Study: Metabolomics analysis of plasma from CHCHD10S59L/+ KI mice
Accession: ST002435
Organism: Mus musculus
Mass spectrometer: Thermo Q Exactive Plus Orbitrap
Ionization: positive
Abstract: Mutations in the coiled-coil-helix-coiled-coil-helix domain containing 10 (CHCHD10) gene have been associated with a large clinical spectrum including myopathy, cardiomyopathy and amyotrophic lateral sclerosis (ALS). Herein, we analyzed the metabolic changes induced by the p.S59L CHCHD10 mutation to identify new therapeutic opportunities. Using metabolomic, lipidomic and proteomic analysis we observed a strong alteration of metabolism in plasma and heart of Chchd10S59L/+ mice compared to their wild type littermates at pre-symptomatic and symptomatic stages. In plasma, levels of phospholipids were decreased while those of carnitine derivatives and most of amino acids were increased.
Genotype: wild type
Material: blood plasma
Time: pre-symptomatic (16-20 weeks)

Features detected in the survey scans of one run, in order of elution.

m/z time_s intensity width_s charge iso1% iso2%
634.804 84 1.0e6 3 3 80 -
681.497 84 1.0e6 2 - - -
602.448 84 1.0e6 2 - - -
710.517 84 8.9e5 3 2 104 -
790.574 84 8.3e5 1 - - -
322.239 84 8.0e5 2 - - -
283.075 84 6.2e5 3 - - -
178.123 84 6.1e5 4 - - -
639.805 84 5.6e5 3 - - -
349.248 84 5.5e5 2 - - -
140.107 84 4.1e5 6 - - -
630.465 84 1.7e6 3 - - -
245.191 84 1.7e6 2 - - -
666.994 84 1.6e6 3 - - -
689.007 84 1.4e6 2 - - -
161.096 84 1.2e6 3 - - -
561.751 84 1.1e6 3 - - -
649.144 84 1.0e6 4 3 115 -
629.797 84 9.9e5 3 - - -
614.485 84 9.3e5 2 - - -
361.248 84 8.6e5 3 - - -
379.260 84 8.4e5 3 - - -
329.244 84 8.2e5 3 - - -
625.460 84 7.7e5 3 - - -
562.420 84 6.8e5 3 - - -
761.554 84 6.6e5 2 - - -
834.111 84 6.6e5 3 - - -
192.139 84 5.4e5 4 - - -
725.036 84 1.8e6 3 - - -
264.233 84 1.7e6 3 - - -
718.028 84 1.5e6 2 - - -
375.263 84 1.3e6 3 - - -
615.122 84 1.2e6 3 - - -
660.489 84 1.1e6 2 - - -
820.096 84 7.9e5 2 - - -
571.754 84 7.4e5 3 - - -
606.112 84 7.2e5 3 - - -
826.603 84 7.1e5 3 - - -
664.154 84 6.4e5 2 - - -
237.164 84 6.0e5 3 - - -
157.102 84 5.6e5 3 - - -
227.180 84 5.6e5 2 - - -
687.838 84 5.4e5 2 - - -
189.128 84 4.9e5 2 - - -
255.207 84 4.8e5 2 - - -
690.507 84 4.1e5 2 - - -
307.239 85 2.0e6 3 - - -
428.323 85 1.3e6 2 - - -
576.427 85 1.2e6 3 - - -
200.129 85 8.7e5 5 - - -
600.469 85 5.7e5 2 - - -
403.294 85 5.5e5 2 - - -
588.434 85 5.0e5 3 - - -
121.065 85 4.8e5 7 - - -
654.483 85 4.7e5 1 - - -
383.303 85 1.8e6 4 - - -
353.244 85 1.7e6 4 1 24 -
247.206 85 1.1e6 3 - - -
371.255 85 8.9e5 14 - - -
459.342 85 6.8e5 2 - - -
356.264 85 6.7e5 3 - - -
110.097 85 6.7e5 3 - - -
338.343 85 6.2e5 3 - - -
223.053 85 6.1e5 2 - - -
296.223 85 6.0e5 5 - - -
388.395 85 5.5e5 2 - - -
487.371 85 4.8e5 2 - - -
138.092 85 4.7e5 7 - - -
566.289 85 4.4e5 1 - - -
401.343 85 4.2e5 3 - - -
424.318 85 3.9e5 3 - - -
240.079 85 1.3e6 3 - - -
278.213 85 1.2e6 3 - - -
159.118 85 9.8e5 2 - - -
99.081 85 6.0e5 5 - - -
353.255 85 5.2e5 4 - - -
372.314 85 3.8e5 9 - - -
143.086 85 3.6e5 2 - - -
141.959 86 1.2e6 16 - - -
261.186 86 8.2e5 3 - - -
248.202 86 2.0e6 3 - - -
227.176 86 1.7e6 5 - - -
293.223 86 7.9e5 3 - - -
185.118 86 5.3e5 6 - - -
127.076 86 1.3e6 6 - - -
79.055 86 8.8e5 6 - - -
357.276 86 8.4e5 5 - - -
213.164 86 5.3e5 5 - - -
365.244 86 4.9e5 5 - - -
210.110 86 1.7e6 7 - - -
250.217 86 1.5e6 3 1 24 -
335.232 86 1.2e6 2 - - -
370.281 86 9.3e5 5 - - -
129.070 86 5.5e5 4 - - -
304.192 86 5.4e5 2 - - -
530.391 86 4.8e5 4 - - -
305.176 86 3.7e5 16 - - -
106.066 86 3.3e5 6 - - -
202.087 86 2.9e5 3 - - -
317.063 86 2.8e5 3 - - -
217.192 86 2.8e5 4 - - -
258.186 87 1.2e6 5 1 24 -
349.190 87 8.8e5 9 - - -
231.175 87 7.1e5 2 - - -
193.144 87 7.0e5 5 - - -
400.154 87 4.8e5 7 - - -
241.192 87 3.4e5 10 - - -
315.228 87 3.3e5 4 - - -
265.254 87 3.2e5 4 - - -
485.291 87 2.7e5 4 - - -
277.181 87 1.6e6 12 1 27 -
336.229 87 1.0e6 4 - - -
91.055 87 9.7e5 9 - - -
233.191 87 6.6e5 3 - - -
287.165 87 5.3e5 4 - - -
241.159 87 5.2e5 5 - - -
74.061 87 9.7e5 162 - - -
369.287 87 8.0e5 11 - - -
363.265 87 5.5e5 3 - - -
249.186 87 4.7e5 10 - - -
215.180 87 4.1e5 3 - - -
186.981 87 3.0e5 6 - - -
397.271 87 1.4e6 11 - - -
233.186 87 4.6e5 5 - - -
237.170 88 4.5e5 5 - - -
144.983 88 3.9e5 16 - - -
72.045 88 3.9e5 5 - - -
154.991 88 2.9e5 3 - - -
147.052 88 3.3e5 2 - - -
151.076 88 1.4e6 6 - - -
369.239 88 8.2e5 6 1 33 -
201.103 88 2.8e5 4 - - -
398.275 88 7.5e5 5 - - -
169.086 88 6.5e5 7 - - -
131.090 88 5.8e5 41 - - -
398.339 88 3.8e5 10 - - -
168.102 89 1.3e6 7 - - -
195.123 89 4.3e5 5 - - -
131.050 89 4.1e5 3 - - -
103.055 89 3.8e5 10 - - -
177.091 89 3.5e5 9 - - -
188.071 89 2.9e5 2 - - -
247.108 89 7.7e5 5 - - -
124.087 89 5.2e5 60 - - -
147.085 89 4.8e5 29 - - -
86.097 89 3.8e5 7 - - -
362.214 90 9.8e5 5 - - -
472.350 90 6.4e5 10 - - -
384.323 90 3.6e5 5 - - -
406.307 90 2.9e5 3 - - -
83.086 90 1.3e6 2 - - -
782.576 90 3.2e5 2 2 103 -
174.113 90 1.3e6 8 - - -
323.207 90 1.1e6 7 - - -
130.066 90 3.6e5 4 - - -
131.071 90 3.0e5 6 - - -
299.234 90 1.8e6 9 - - -
292.192 90 1.4e6 10 1 25 -
105.034 90 9.1e5 4 - - -
365.185 90 7.0e5 4 - - -
275.165 90 6.7e5 10 - - -
506.396 90 5.6e5 6 - - -
377.185 90 5.2e5 6 - - -
695.513 90 5.1e5 3 - - -
233.093 90 4.2e5 5 - - -
287.148 90 3.6e5 4 - - -
754.057 90 3.3e5 2 - - -
282.207 90 3.0e5 2 - - -
180.066 91 8.9e5 3 - - -
281.223 91 5.8e5 11 - - -
113.060 91 4.1e5 7 - - -
518.358 91 3.6e5 5 - - -
98.105 91 3.4e5 4 - - -
274.181 91 3.2e5 9 - - -
85.066 91 3.2e5 7 - - -
219.175 91 2.9e5 9 - - -
158.154 91 6.0e5 9 - - -
776.070 91 4.4e5 6 - - -
277.119 91 3.2e5 5 - - -
265.165 91 7.8e5 4 - - -
365.204 91 2.8e5 2 - - -
95.086 91 1.9e6 12 - - -
83.086 91 1.0e6 2 - - -
619.793 91 4.5e5 3 - - -
637.471 91 3.9e5 5 - - -
632.460 91 2.8e5 10 - - -
310.202 92 1.7e6 10 - - -
414.308 92 8.1e5 9 - - -
747.048 92 5.1e5 4 - - -
310.166 92 4.8e5 6 - - -
194.082 92 3.6e5 4 - - -
95.050 92 2.9e5 8 - - -
217.108 92 2.7e5 17 - - -
343.260 92 1.2e6 11 - - -
208.097 92 5.3e5 5 - - -
204.124 92 4.9e5 4 - - -
171.117 92 4.8e5 6 - - -
245.060 92 3.7e5 7 - - -
137.060 92 3.6e5 9 - - -
804.589 92 3.5e5 6 - - -
